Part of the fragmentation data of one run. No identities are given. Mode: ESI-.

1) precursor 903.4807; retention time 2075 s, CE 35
{"peaks": [[815.536, 21], [816.632, 10], [829.521, 4], [830.544, 2], [841.541, 4], [859.497, 100], [860.480, 43], [873.502, 5], [874.579, 2], [885.478, 4], [886.564, 2]]}

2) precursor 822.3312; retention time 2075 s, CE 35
{"peaks": [[340.227, 11], [469.327, 5], [500.230, 3], [521.336, 3], [551.438, 8], [565.422, 6], [595.322, 100], [724.382, 99]]}

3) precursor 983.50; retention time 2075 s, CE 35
{"peaks": [[636.461, 8], [754.508, 11], [755.540, 3], [792.504, 4], [798.377, 50], [799.570, 16], [836.468, 6], [841.519, 19], [885.445, 35], [920.563, 29], [921.531, 16], [938.548, 75], [939.510, 35], [947.493, 5], [952.597, 6], [964.519, 100], [965.484, 63], [966.583, 9]]}

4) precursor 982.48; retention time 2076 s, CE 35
{"peaks": [[636.479, 7], [653.546, 2], [754.464, 10], [780.578, 3], [792.415, 5], [798.543, 34], [836.477, 4], [920.507, 28], [921.522, 9], [938.500, 77], [946.539, 5], [947.402, 3], [952.623, 6], [963.509, 41], [964.454, 100], [965.594, 19]]}

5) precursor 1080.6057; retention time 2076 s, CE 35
{"peaks": [[779.627, 2], [847.816, 3], [848.630, 8], [849.723, 3], [866.629, 7], [867.670, 2], [1003.604, 7], [1004.602, 3], [1021.738, 2], [1033.619, 16], [1034.598, 8], [1051.614, 100], [1052.643, 41], [1063.576, 27], [1064.620, 12]]}

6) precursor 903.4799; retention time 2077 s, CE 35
{"peaks": [[815.560, 22], [816.520, 10], [829.562, 4], [841.561, 4], [842.558, 2], [859.491, 100], [860.492, 42], [873.475, 6], [885.420, 5]]}

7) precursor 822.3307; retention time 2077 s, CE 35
{"peaks": [[340.304, 10], [370.282, 2], [400.140, 2], [469.394, 6], [500.262, 3], [521.420, 3], [551.432, 8], [565.413, 7], [595.342, 100], [724.379, 99]]}

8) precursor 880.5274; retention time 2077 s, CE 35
{"peaks": [[283.207, 8], [491.440, 3], [509.415, 65], [539.482, 19], [580.476, 4], [606.421, 4], [624.508, 16], [747.575, 7], [765.560, 100], [862.519, 55], [863.584, 2]]}

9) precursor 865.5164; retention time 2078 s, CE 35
{"peaks": [[292.265, 4], [313.223, 2], [394.230, 2], [413.477, 3], [420.280, 3], [438.365, 38], [551.509, 7], [592.504, 6], [622.376, 4], [650.528, 10], [689.621, 2], [778.637, 6], [791.617, 4], [817.495, 17], [829.692, 2], [835.586, 100], [847.583, 50], [848.493, 3]]}

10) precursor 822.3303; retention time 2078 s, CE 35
{"peaks": [[340.277, 11], [370.338, 2], [400.359, 3], [469.327, 5], [500.320, 2], [521.425, 3], [551.424, 8], [565.351, 5], [595.375, 97], [724.361, 100]]}

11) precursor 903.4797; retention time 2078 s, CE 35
{"peaks": [[815.573, 20], [816.551, 10], [829.551, 4], [841.560, 5], [859.509, 100], [860.485, 40], [873.489, 5], [874.530, 2], [885.474, 4]]}

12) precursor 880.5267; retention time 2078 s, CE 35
{"peaks": [[265.254, 2], [283.296, 7], [438.455, 2], [491.466, 2], [509.552, 70], [539.536, 19], [580.569, 3], [606.470, 6], [624.497, 17], [747.490, 5], [765.575, 100], [862.499, 58]]}

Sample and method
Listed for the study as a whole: food metagenome, blank sample
MS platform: LTQ-FT (Thermo Fisher Scientific)
Sample: organism: food metagenome; food: Yogurt
Dataset: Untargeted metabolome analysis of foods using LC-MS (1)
